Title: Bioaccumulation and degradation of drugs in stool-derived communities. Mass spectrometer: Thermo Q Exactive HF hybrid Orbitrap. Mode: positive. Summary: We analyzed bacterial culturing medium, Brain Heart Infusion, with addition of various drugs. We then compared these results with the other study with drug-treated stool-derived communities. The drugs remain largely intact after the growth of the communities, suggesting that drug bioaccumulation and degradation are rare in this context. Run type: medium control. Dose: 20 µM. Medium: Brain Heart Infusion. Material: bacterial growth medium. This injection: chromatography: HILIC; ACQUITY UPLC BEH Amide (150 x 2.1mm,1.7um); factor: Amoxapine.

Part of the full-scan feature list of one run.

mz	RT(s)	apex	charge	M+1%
258.1870	178	7.6e5	-	-
102.0916	178	6.0e5	-	-
111.0919	178	5.6e5	-	-
169.0949	178	5.3e5	-	-
371.6632	178	5.2e5	-	-
257.2336	178	4.0e6	1	18
430.2413	178	3.7e6	1	18
247.6580	178	3.3e6	-	-
490.2148	178	3.0e6	1	27
396.2368	178	2.7e6	2	46
372.2243	178	2.2e6	1	18
70.0657	178	1.8e6	-	-
669.3523	178	1.2e6	2	79
611.3043	178	1.1e6	-	-
92.1314	178	9.9e5	-	-
301.1871	178	8.8e5	-	-
374.2150	178	7.2e5	-	-
431.2611	178	5.4e5	-	-
341.6855	178	5.4e5	-	-
292.1142	178	3.9e5	-	-
434.2608	178	3.9e5	-	-
494.3089	179	2.8e6	1	28
289.1871	179	2.5e6	-	-
231.6227	179	1.2e6	-	-
533.2751	179	1.2e6	-	-
390.2346	179	9.7e5	-	-
411.2170	179	6.8e5	-	-
113.0713	179	5.7e5	-	-
213.1347	179	4.5e5	-	-
633.3451	179	4.5e5	-	-
61.5384	179	4.4e5	-	-
391.2011	179	1.8e6	-	-
657.3288	179	1.3e6	2	45
402.2342	179	6.9e5	-	-
99.0920	179	4.9e5	-	-
478.2527	179	4.4e5	-	-
201.1234	179	3.4e5	-	-
321.1406	179	3.0e6	-	-
391.1462	179	2.1e6	-	-
262.1035	179	1.6e6	-	-
285.1195	179	1.5e6	-	-
662.8232	179	1.3e6	2	81
260.0532	179	1.0e6	-	-
347.2042	179	8.7e5	-	-
249.0719	179	8.3e5	-	-
447.2567	179	8.2e5	-	-
558.3248	179	7.7e5	-	-
534.2520	179	7.3e5	-	-
267.1565	179	7.0e5	-	-
493.1782	179	5.9e5	-	-
461.2714	179	5.8e5	-	-
129.1205	179	5.1e5	-	-
439.5903	179	4.9e5	-	-
219.1472	179	4.8e5	-	-
64.0327	179	4.6e5	-	-
80.0499	179	4.4e5	-	-
239.6480	179	3.7e5	-	-
461.2469	179	3.5e5	-	-
417.2457	179	3.4e5	-	-
347.1928	180	3.9e6	1	11
208.6527	180	3.2e6	2	14
213.0983	180	2.6e6	-	-
319.1978	180	2.3e6	-	-
318.1297	180	1.7e6	-	-
219.1340	180	1.7e6	-	-
375.1988	180	1.6e6	-	-
522.7643	180	1.3e6	2	56
416.2981	180	1.2e6	1	18
416.2256	180	1.2e6	-	-
578.7964	180	9.6e5	2	60
314.1461	180	8.8e5	-	-
221.0769	180	8.3e5	-	-
695.3424	180	8.1e5	-	-
257.1791	180	7.4e5	-	-
458.2371	180	6.0e5	-	-
418.2292	180	5.8e5	-	-
353.1750	180	5.1e5	-	-
291.1741	180	4.5e5	-	-
549.2465	180	3.8e5	-	-
344.7219	180	3.8e5	-	-
349.1357	180	3.6e5	-	-
311.6873	180	3.5e5	-	-
474.2559	180	3.4e5	-	-
266.1789	180	2.3e6	2	34
251.1666	180	1.9e6	2	31
319.1614	180	1.8e6	1	17
388.2920	180	1.6e6	-	-
194.6497	180	1.6e6	2	23
294.1482	180	1.5e6	-	-
222.6558	180	1.4e6	-	-
473.2724	180	1.2e6	-	-
489.2669	180	1.1e6	1	21
662.3177	180	8.1e5	-	-
233.1246	180	6.6e5	-	-
322.1542	180	6.1e5	-	-
226.0824	180	6.0e5	-	-
376.1463	180	5.6e5	-	-
406.1573	180	5.2e5	-	-
340.1979	180	4.5e5	-	-
225.6448	180	4.3e5	-	-
